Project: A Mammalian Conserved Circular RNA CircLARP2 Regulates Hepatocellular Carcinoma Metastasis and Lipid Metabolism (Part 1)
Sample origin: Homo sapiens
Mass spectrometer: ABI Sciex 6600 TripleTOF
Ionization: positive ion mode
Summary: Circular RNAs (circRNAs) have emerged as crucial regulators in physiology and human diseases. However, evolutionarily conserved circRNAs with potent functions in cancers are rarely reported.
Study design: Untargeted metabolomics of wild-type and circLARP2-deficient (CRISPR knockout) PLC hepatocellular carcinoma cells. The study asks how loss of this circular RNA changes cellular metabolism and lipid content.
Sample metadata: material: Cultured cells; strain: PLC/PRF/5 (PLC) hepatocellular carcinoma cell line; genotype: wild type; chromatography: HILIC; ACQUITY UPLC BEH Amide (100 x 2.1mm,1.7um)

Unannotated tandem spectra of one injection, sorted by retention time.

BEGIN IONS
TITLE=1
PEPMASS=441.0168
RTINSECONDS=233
191.044 12
250.977 100
326.008 12
346.035 12
351.044 24
377.009 12
394.997 12
395.022 24
395.047 37
411.991 37
END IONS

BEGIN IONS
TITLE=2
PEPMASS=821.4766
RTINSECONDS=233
435.210 19
435.228 28
548.298 28
601.319 19
601.375 19
619.312 19
619.350 38
672.393 28
690.389 78
821.479 100
END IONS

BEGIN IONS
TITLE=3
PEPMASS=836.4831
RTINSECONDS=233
184.076 18
651.511 4
651.580 3
690.400 1
818.433 1
818.490 1
821.471 1
833.846 1
833.907 3
836.490 100
END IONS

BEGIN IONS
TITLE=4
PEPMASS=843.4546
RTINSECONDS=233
653.004 2
836.465 5
836.506 4
840.840 2
843.454 100
END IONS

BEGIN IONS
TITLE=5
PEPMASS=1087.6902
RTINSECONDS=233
843.409 1
843.454 1
843.495 3
1084.286 1
1084.332 1
1087.680 100
END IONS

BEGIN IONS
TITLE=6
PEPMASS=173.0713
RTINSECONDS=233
70.066 33
90.036 33
90.905 100
91.054 33
118.062 33
155.056 33
END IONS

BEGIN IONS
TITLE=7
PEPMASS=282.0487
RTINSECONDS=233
58.994 21
72.075 10
76.020 21
83.042 10
88.022 100
106.085 10
END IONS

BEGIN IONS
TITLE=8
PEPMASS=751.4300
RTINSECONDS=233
673.440 33
751.434 100
END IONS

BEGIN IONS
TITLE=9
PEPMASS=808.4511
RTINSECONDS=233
184.068 20
184.076 20
808.446 100
END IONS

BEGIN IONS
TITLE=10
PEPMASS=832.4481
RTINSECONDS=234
447.033 50
773.383 100
773.418 50
END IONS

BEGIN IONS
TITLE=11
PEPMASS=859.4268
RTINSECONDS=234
463.001 100
832.418 100
856.683 100
END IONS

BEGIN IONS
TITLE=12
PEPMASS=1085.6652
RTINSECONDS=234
859.466 100
END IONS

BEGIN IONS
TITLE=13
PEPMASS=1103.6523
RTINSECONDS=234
1085.651 100
1085.670 100
END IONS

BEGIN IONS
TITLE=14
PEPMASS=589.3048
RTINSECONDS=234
583.236 9
589.313 100
END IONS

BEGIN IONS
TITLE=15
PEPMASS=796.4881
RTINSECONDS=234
184.078 29
606.205 14
737.432 7
796.480 100
END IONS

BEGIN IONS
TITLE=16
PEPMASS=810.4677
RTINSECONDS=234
184.070 15
207.996 1
751.353 1
751.403 1
751.445 1
776.481 2
792.464 1
792.488 1
792.515 1
810.469 100
END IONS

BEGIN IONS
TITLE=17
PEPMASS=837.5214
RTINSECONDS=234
184.074 100
185.067 11
652.505 33
652.556 33
652.577 22
810.441 22
810.469 44
819.451 22
819.495 22
834.853 22
END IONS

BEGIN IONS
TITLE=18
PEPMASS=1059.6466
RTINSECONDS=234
837.465 13
837.490 19
837.535 13
1059.649 100
END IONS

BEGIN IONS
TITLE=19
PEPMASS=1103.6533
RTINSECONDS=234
1009.013 2
1100.290 2
1103.648 100
END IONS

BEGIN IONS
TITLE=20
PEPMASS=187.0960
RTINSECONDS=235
72.080 67
81.043 100
85.037 33
141.093 33
159.085 33
END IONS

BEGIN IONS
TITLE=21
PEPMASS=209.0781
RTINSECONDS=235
111.053 100
137.048 100
138.068 100
148.035 100
END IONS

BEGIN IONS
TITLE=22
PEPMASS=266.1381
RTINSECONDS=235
85.026 100
105.034 8
END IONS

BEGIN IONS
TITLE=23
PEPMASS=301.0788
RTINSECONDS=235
70.059 40
84.055 100
85.027 40
98.057 60
124.089 40
136.084 80
151.094 60
152.076 40
152.087 20
169.103 60
END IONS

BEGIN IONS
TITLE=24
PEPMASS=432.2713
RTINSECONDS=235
45.030 25
72.078 100
86.095 50
89.060 50
119.077 25
119.089 25
133.089 50
175.105 50
184.074 50
213.126 100
END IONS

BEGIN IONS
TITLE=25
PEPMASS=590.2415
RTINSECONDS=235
86.093 67
178.084 33
209.081 33
245.118 100
341.289 67
358.177 67
358.196 67
503.193 67
503.221 67
590.237 100
END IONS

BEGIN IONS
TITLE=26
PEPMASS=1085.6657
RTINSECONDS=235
1082.324 4
1085.674 100
END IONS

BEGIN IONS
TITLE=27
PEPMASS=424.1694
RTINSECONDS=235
89.059 100
133.081 100
184.072 100
239.140 100
END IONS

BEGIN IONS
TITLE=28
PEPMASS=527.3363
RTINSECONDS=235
88.035 22
89.040 6
106.052 22
155.008 22
155.017 11
339.306 17
341.299 17
342.310 100
355.292 11
422.268 11
END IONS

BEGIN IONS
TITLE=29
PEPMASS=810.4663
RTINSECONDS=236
86.101 1
184.070 15
548.285 1
625.506 1
751.406 1
776.453 1
776.488 1
792.448 1
807.942 2
810.465 100
END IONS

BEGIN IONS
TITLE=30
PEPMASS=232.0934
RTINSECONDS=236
69.038 7
100.050 10
133.087 21
133.099 7
146.066 7
160.074 16
161.087 100
END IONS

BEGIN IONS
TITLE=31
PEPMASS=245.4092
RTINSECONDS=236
80.048 25
84.037 25
85.028 100
96.045 25
112.044 25
113.046 50
120.042 50
142.031 50
151.054 25
163.048 50
END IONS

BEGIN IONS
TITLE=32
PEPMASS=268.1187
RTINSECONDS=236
57.034 4
57.067 4
59.045 4
60.079 4
81.032 4
85.031 84
85.057 4
98.983 8
136.059 100
143.051 8
END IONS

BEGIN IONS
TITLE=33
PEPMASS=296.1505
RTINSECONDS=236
40.961 67
40.966 33
46.060 67
46.068 100
95.085 33
100.020 67
146.027 33
149.016 33
END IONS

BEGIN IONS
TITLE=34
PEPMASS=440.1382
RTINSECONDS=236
72.081 50
184.068 50
440.135 100
END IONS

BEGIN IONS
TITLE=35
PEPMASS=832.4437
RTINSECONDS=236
649.358 33
773.355 100
773.391 33
773.430 33
END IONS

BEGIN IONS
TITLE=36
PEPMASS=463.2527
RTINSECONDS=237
70.066 50
184.074 100
217.133 100
235.105 50
308.921 50
463.249 50
END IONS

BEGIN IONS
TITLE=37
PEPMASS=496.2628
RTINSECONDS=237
45.033 33
133.078 33
133.087 33
155.005 67
177.118 33
184.076 67
283.161 33
311.249 100
311.267 100
391.233 67
END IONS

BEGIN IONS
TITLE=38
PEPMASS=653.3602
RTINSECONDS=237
184.072 50
393.323 100
617.348 50
END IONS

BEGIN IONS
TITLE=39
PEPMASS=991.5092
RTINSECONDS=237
991.450 40
991.477 100
991.539 100
END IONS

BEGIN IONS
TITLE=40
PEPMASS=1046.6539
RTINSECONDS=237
1043.377 6
1046.661 100
END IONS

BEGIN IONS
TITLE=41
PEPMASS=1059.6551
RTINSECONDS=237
1046.598 9
1046.652 28
1046.693 9
1059.663 100
END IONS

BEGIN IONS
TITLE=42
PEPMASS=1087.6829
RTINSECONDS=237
1059.622 5
1059.672 3
1084.226 3
1084.295 3
1087.690 100
END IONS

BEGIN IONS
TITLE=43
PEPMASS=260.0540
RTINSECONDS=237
46.061 50
85.029 100
110.069 100
112.052 50
216.041 50
242.066 50
END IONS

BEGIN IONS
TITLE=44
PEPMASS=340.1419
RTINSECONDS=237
69.066 25
83.080 25
84.912 75
86.092 25
95.085 50
100.020 50
118.030 25
122.109 75
136.058 25
146.027 100
END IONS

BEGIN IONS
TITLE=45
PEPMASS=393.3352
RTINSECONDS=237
120.077 100
229.136 100
242.129 100
244.129 100
288.057 100
END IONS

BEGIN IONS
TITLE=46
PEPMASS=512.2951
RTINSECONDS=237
89.061 50
133.078 25
256.123 25
257.039 25
257.091 25
327.285 100
327.305 100
340.277 25
453.124 25
END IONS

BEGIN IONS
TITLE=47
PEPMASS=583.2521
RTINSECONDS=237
155.016 33
297.114 33
341.294 100
341.331 67
523.113 33
565.254 33
END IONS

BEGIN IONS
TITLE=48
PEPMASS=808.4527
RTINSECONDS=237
184.067 16
184.080 16
623.463 5
808.454 100
END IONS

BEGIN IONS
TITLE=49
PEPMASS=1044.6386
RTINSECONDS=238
808.446 16
1044.635 100
END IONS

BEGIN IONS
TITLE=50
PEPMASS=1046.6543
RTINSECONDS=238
1043.404 2
1044.639 2
1046.643 100
END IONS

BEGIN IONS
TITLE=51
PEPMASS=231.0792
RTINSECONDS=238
58.992 33
70.061 67
94.063 100
94.072 33
111.029 100
116.011 33
128.052 100
END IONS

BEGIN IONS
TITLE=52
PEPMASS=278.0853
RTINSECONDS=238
40.962 100
43.017 33
46.063 33
82.057 33
188.100 67
235.079 33
END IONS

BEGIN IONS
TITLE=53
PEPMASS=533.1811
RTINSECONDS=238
278.076 100
END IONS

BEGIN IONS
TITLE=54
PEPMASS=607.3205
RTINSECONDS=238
111.116 24
155.010 60
193.187 24
273.263 24
291.255 24
291.267 48
291.279 36
317.055 24
365.279 36
365.308 100
END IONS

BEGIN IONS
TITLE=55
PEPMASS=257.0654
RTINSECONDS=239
83.048 67
84.048 67
113.050 67
113.061 67
114.031 67
137.044 67
138.055 67
156.048 67
181.048 100
214.103 100
END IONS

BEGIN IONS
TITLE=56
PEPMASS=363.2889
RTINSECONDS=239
67.051 67
79.055 67
81.073 67
83.085 67
93.071 67
95.081 67
105.068 67
109.101 67
121.100 100
135.118 100
END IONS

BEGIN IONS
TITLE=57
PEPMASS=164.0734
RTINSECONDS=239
119.020 50
119.063 50
147.055 100
END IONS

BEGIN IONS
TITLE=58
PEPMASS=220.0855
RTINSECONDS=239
77.038 9
86.095 9
130.062 78
132.083 14
133.084 9
145.071 14
157.078 100
167.055 14
174.093 14
185.067 29
END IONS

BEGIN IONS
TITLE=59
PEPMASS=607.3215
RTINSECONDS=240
81.067 10
98.980 10
155.010 98
273.251 19
291.262 19
291.272 19
317.073 29
365.300 100
453.324 19
589.306 19
END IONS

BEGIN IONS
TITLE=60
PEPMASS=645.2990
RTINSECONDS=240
221.126 16
265.014 16
283.011 33
286.985 65
293.217 16
368.314 33
385.269 33
403.270 33
465.250 100
627.279 33
END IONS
